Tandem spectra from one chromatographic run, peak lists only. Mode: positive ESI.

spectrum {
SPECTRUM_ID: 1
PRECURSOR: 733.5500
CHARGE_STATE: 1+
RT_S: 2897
184.1277 <100>
185.1261 <31>
186.1047 <19>
}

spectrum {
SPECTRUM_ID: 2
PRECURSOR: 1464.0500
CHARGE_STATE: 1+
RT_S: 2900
682.6881 <4>
730.6852 <74>
731.6434 <100>
732.6573 <96>
733.7166 <67>
734.7003 <54>
741.7454 <23>
744.5974 <12>
745.7224 <19>
746.5865 <18>
747.6923 <13>
748.6411 <9>
750.6464 <4>
817.0244 <6>
895.1023 <5>
914.7959 <8>
915.8596 <6>
916.9055 <3>
967.7502 <3>
1397.0162 <5>
1404.2305 <9>
1446.1670 <8>
}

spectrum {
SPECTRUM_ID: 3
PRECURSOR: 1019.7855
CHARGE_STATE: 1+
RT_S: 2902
271.2586 <9>
341.6537 <10>
402.2900 <9>
419.2531 <12>
440.3690 <9>
498.4491 <28>
499.5385 <17>
508.8308 <12>
602.2163 <12>
630.8490 <13>
631.7687 <20>
649.5625 <26>
653.8772 <14>
705.6810 <17>
706.7390 <40>
716.6320 <10>
759.5970 <10>
805.7278 <12>
806.4799 <20>
820.7461 <13>
829.9236 <15>
833.5944 <20>
834.7695 <81>
845.9644 <11>
848.8110 <10>
877.7800 <10>
887.7013 <10>
906.7881 <38>
917.0192 <9>
926.0277 <20>
937.8646 <9>
983.9609 <18>
987.9536 <13>
989.7877 <14>
1002.0082 <100>
1010.9930 <25>
}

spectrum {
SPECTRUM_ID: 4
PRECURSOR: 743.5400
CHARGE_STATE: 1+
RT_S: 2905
184.0938 <75>
185.1215 <21>
340.1638 <3>
404.3926 <4>
560.5933 <8>
574.8331 <4>
600.7164 <12>
602.8164 <14>
615.7839 <7>
619.6835 <100>
621.2567 <3>
630.8343 <4>
649.8192 <3>
664.7335 <3>
669.8021 <4>
683.7091 <14>
684.6595 <78>
685.6464 <5>
687.7297 <3>
692.2589 <6>
698.7428 <5>
722.3439 <4>
725.7837 <35>
726.6572 <32>
}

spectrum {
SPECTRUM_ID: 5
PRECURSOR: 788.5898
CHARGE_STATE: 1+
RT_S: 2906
184.0962 <14>
601.6318 <10>
602.6873 <16>
603.6548 <88>
647.7069 <20>
690.6515 <7>
730.6501 <100>
770.7937 <6>
}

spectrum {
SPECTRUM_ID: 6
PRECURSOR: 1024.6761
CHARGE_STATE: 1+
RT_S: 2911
520.6877 <24>
538.7739 <5>
653.8235 <12>
682.6490 <10>
700.6244 <6>
838.8145 <6>
844.8290 <8>
854.9093 <3>
857.8708 <3>
861.9836 <3>
862.7906 <9>
911.8015 <3>
1006.8158 <100>
1007.8838 <3>
}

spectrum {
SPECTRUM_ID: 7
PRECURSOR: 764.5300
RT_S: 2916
129.0546 <5>
184.0732 <100>
185.0768 <4>
375.2529 <5>
579.5251 <17>
592.5306 <5>
622.4938 <3>
623.4938 <31>
764.5375 <4>
}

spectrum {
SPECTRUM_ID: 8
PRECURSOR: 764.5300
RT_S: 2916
184.0690 <3>
577.6749 <13>
578.6650 <19>
579.6644 <100>
592.6195 <5>
622.6221 <5>
623.6202 <35>
}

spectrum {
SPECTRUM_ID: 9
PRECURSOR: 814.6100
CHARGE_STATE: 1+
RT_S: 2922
184.1151 <43>
627.6879 <9>
628.7279 <21>
629.6850 <100>
716.6206 <43>
756.7874 <5>
796.7158 <7>
}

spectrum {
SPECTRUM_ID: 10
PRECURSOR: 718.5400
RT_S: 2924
184.0340 <100>
184.9247 <5>
186.0720 <4>
575.5891 <27>
699.7811 <5>
700.7611 <13>
701.6010 <21>
}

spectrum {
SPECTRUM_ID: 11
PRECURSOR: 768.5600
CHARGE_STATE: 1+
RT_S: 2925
184.1295 <100>
361.3890 <6>
551.6327 <15>
599.6841 <4>
625.7471 <5>
627.6411 <33>
708.8197 <4>
709.5780 <36>
710.8203 <5>
750.6111 <22>
751.6266 <14>
}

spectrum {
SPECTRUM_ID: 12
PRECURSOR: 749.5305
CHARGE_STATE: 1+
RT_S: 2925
184.0732 <100>
185.0768 <14>
311.2362 <11>
}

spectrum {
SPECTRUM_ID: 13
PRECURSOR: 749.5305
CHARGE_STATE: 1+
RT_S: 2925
184.1100 <58>
185.2123 <20>
293.2258 <8>
311.2318 <24>
364.3972 <16>
365.3038 <8>
367.3610 <15>
385.4011 <6>
386.4187 <14>
390.3526 <20>
391.3571 <10>
421.3167 <12>
479.4691 <6>
483.4301 <8>
496.4699 <16>
497.5243 <27>
498.5960 <14>
564.5870 <30>
566.6686 <23>
576.7195 <6>
577.6227 <70>
578.6055 <13>
641.8116 <6>
646.1821 <7>
651.6844 <100>
652.6874 <9>
661.6832 <9>
669.6565 <11>
673.7631 <18>
690.1349 <16>
690.8241 <9>
691.6826 <15>
713.6816 <6>
714.8361 <6>
731.6615 <82>
732.4580 <12>
}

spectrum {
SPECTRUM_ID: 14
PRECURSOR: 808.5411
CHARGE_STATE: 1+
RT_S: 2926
184.0865 <100>
185.0818 <25>
186.0631 <6>
212.2122 <5>
262.0957 <9>
577.6980 <4>
578.7699 <3>
584.7380 <9>
623.6302 <49>
651.6855 <8>
667.6233 <14>
710.8027 <4>
747.6687 <4>
790.8115 <22>
791.7625 <8>
}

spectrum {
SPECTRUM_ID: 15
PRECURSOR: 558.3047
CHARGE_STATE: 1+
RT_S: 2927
135.0747 <100>
302.0672 <13>
391.3015 <35>
539.5600 <5>
540.5055 <6>
}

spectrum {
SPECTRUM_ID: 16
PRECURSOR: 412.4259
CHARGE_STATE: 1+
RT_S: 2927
300.3343 <5>
301.2246 <4>
377.4038 <3>
394.4503 <100>
395.3418 <12>
}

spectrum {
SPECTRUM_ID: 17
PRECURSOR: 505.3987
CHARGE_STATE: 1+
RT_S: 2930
167.0953 <4>
184.2265 <8>
233.2889 <4>
333.3588 <4>
372.3615 <5>
405.4726 <4>
407.3703 <9>
417.4732 <4>
429.3550 <4>
431.6673 <6>
446.3687 <3>
447.5314 <9>
449.5285 <5>
459.5604 <4>
460.5402 <7>
467.1191 <8>
469.4834 <5>
475.4469 <5>
487.5504 <100>
488.4824 <19>
489.2292 <4>
497.0600 <4>
}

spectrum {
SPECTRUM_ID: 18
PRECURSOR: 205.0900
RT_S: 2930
127.9206 <67>
135.0809 <100>
137.9844 <62>
160.9780 <57>
187.8093 <55>
}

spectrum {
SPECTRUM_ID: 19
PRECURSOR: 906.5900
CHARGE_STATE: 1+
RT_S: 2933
341.2150 <20>
355.1372 <11>
385.3868 <8>
429.0769 <17>
430.0525 <14>
435.3889 <8>
504.2901 <27>
544.9821 <10>
546.1951 <14>
577.5329 <9>
592.4766 <11>
599.6029 <9>
600.7831 <11>
623.5686 <9>
632.7039 <18>
656.7029 <8>
666.8938 <15>
671.4546 <9>
680.2582 <16>
710.2302 <10>
721.6636 <10>
744.8817 <8>
765.4553 <11>
768.7141 <9>
780.9540 <12>
791.6349 <13>
812.0276 <10>
819.7338 <10>
830.7159 <25>
831.7897 <37>
846.7512 <32>
848.7404 <28>
870.8306 <20>
874.8507 <16>
888.7897 <100>
889.6908 <16>
}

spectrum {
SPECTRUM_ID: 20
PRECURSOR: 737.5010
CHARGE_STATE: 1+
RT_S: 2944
110.1410 <5>
153.1272 <5>
160.8255 <5>
184.0731 <100>
185.0770 <22>
185.7870 <5>
186.0785 <15>
252.1883 <5>
280.9039 <4>
324.7769 <4>
494.3318 <4>
549.3043 <7>
577.4971 <7>
603.7621 <4>
605.3749 <10>
636.2278 <4>
639.4370 <7>
661.4390 <6>
714.6355 <5>
}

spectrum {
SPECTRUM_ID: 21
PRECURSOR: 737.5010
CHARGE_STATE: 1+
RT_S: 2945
184.1326 <26>
184.9618 <10>
186.1583 <4>
362.7272 <4>
552.6358 <49>
553.5438 <3>
557.1555 <4>
596.8638 <12>
611.6732 <3>
639.6335 <36>
678.8402 <11>
679.6163 <100>
680.5599 <3>
691.6840 <3>
705.7667 <7>
718.9281 <6>
719.6780 <21>
720.6594 <6>
}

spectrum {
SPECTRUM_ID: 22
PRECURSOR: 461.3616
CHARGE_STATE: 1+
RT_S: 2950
85.1059 <31>
99.1206 <37>
141.1129 <65>
149.1126 <12>
155.1396 <50>
167.9958 <3>
289.1408 <98>
303.1739 <100>
307.2661 <37>
321.2137 <28>
419.4888 <7>
443.4440 <27>
444.4812 <6>
}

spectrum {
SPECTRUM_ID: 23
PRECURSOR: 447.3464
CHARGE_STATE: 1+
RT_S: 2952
99.1294 <18>
141.1520 <74>
149.0423 <7>
289.1665 <100>
307.2514 <34>
429.4900 <13>
431.1505 <29>
}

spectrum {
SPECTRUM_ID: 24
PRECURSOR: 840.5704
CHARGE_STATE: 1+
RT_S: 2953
603.6722 <19>
653.6880 <27>
654.6891 <21>
655.6731 <100>
656.3738 <4>
822.7395 <9>
}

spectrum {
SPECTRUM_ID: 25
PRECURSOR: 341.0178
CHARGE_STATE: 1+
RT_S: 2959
95.0780 <34>
97.1266 <26>
123.1395 <18>
125.1203 <5>
135.1550 <7>
137.1194 <15>
139.1007 <6>
265.2561 <13>
267.3297 <43>
281.0620 <5>
285.2945 <100>
325.0775 <38>
326.0319 <24>
}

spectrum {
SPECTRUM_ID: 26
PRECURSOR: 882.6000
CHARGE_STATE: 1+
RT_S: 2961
184.1441 <79>
185.1357 <14>
255.1028 <8>
476.5224 <7>
488.3813 <8>
502.4880 <21>
522.4781 <6>
570.5884 <7>
572.4497 <7>
575.8002 <6>
578.5153 <6>
603.6508 <7>
616.4349 <12>
622.7017 <10>
625.6392 <7>
627.6246 <51>
628.4249 <22>
629.6326 <7>
651.7037 <21>
652.6537 <15>
697.6135 <22>
756.8047 <6>
778.5841 <6>
795.7999 <7>
806.7397 <13>
807.7130 <11>
808.8486 <8>
820.2568 <8>
822.7871 <61>
823.9221 <33>
824.7251 <100>
837.6536 <7>
846.7938 <8>
863.8716 <6>
864.8184 <99>
865.7788 <20>
}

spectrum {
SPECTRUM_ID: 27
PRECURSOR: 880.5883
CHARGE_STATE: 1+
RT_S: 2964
184.0530 <51>
502.3909 <7>
744.6370 <3>
820.7106 <10>
822.6140 <100>
823.5398 <4>
844.8179 <6>
862.8093 <10>
863.9015 <5>
}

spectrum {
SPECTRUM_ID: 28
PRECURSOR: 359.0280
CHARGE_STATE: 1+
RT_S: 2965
91.8334 <100>
107.9847 <95>
176.4526 <98>
}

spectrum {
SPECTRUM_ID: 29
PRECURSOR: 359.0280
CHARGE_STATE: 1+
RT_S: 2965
95.1233 <12>
112.0948 <20>
146.0915 <14>
153.1877 <19>
157.2000 <19>
177.1572 <20>
178.9436 <16>
191.2084 <16>
194.1490 <17>
201.2415 <25>
229.2040 <20>
235.1606 <17>
267.2706 <53>
287.2055 <9>
300.2626 <42>
303.3219 <40>
309.3347 <13>
313.3106 <33>
327.1301 <28>
336.0221 <42>
342.8844 <100>
}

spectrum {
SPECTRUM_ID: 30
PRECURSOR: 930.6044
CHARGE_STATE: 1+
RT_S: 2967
287.0181 <29>
308.1945 <22>
502.3721 <15>
619.5217 <12>
623.7555 <24>
625.6089 <13>
626.5822 <22>
627.7441 <12>
645.5795 <12>
651.6833 <26>
652.8643 <13>
660.5156 <16>
670.6959 <23>
681.2902 <11>
729.6958 <35>
742.1023 <12>
744.8561 <40>
757.9650 <33>
758.9559 <18>
759.8052 <39>
760.6732 <23>
776.1498 <18>
817.8220 <27>
831.8237 <10>
832.7284 <19>
854.7441 <14>
867.7765 <10>
869.8386 <25>
870.7487 <61>
871.5928 <37>
872.7059 <46>
894.9025 <16>
895.9535 <11>
912.7595 <100>
913.8197 <25>
919.6766 <27>
}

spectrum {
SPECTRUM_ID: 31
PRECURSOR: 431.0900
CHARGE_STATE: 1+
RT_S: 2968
98.9842 <6>
149.0448 <35>
150.0437 <5>
151.0416 <13>
167.0551 <8>
326.9843 <5>
341.0187 <10>
342.0186 <9>
343.0159 <56>
344.9957 <4>
359.0284 <16>
360.0293 <14>
361.0261 <100>
431.0862 <9>
}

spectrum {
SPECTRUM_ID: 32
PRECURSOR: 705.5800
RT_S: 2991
184.0733 <100>
185.0769 <26>
186.0776 <11>
}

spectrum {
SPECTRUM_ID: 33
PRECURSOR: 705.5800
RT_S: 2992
184.0916 <100>
185.0689 <33>
186.0680 <12>
686.8060 <3>
687.7650 <16>
}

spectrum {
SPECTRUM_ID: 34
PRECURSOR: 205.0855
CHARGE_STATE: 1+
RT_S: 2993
149.0866 <100>
164.0374 <26>
}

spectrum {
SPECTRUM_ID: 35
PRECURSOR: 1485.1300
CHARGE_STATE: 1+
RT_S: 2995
703.7078 <49>
781.9185 <6>
782.7155 <78>
796.7498 <8>
963.8302 <3>
965.0995 <11>
965.7943 <100>
966.7423 <3>
}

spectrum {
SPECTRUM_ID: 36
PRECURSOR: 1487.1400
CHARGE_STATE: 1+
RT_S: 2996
98.9844 <4>
125.0000 <11>
184.0734 <100>
185.0770 <12>
}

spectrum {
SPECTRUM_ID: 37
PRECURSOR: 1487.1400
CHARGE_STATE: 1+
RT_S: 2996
703.7628 <40>
704.7230 <43>
705.7281 <9>
782.7509 <56>
783.7122 <72>
784.7096 <17>
796.7609 <7>
797.7286 <8>
965.8221 <65>
966.7573 <100>
967.6829 <30>
}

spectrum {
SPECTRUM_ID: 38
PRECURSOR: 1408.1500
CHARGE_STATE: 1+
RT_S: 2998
703.7698 <87>
704.7467 <100>
705.7062 <25>
717.7661 <3>
718.7656 <4>
886.8812 <63>
887.8191 <84>
888.7764 <23>
}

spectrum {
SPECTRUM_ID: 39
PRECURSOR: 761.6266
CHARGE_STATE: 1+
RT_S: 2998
184.1377 <100>
184.9279 <9>
276.2859 <8>
282.0753 <12>
284.1794 <11>
308.0702 <8>
342.3814 <7>
357.1688 <7>
431.2060 <9>
432.2383 <13>
463.4035 <6>
465.8954 <7>
480.7731 <10>
487.5423 <10>
496.5978 <8>
502.3540 <23>
503.3900 <7>
504.1897 <21>
506.1924 <10>
576.7458 <52>
578.5947 <22>
599.9857 <7>
615.1016 <7>
620.5291 <14>
622.4819 <30>
633.8933 <15>
664.7653 <18>
674.7158 <6>
701.9083 <11>
702.7120 <26>
703.9834 <14>
715.5533 <7>
743.1418 <11>
744.0826 <50>
744.7751 <6>
753.2902 <16>
}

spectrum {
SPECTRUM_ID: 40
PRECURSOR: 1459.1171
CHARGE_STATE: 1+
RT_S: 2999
703.7601 <48>
717.7985 <3>
756.7286 <74>
757.3979 <3>
770.7159 <9>
939.7826 <100>
940.4734 <4>
}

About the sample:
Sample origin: Mus musculus; MERS coronavirus
Instrument: LTQ Orbitrap Velos
Preparation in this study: MPLEx chloroform/methanol extraction of lung homogenate; lipid (organic) phase analysed by LC-MS/MS on an LTQ Orbitrap Velos, positive mode, HSS T3 column.
Treatment: icMERS-CoV MA1 infection, 5x10^6 pfu
Dose: 5x10^6 pfu
Strain: C57BL/6J-hDPP4
Method: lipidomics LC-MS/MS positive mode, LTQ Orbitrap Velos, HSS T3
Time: day 7
Material: lung
Project: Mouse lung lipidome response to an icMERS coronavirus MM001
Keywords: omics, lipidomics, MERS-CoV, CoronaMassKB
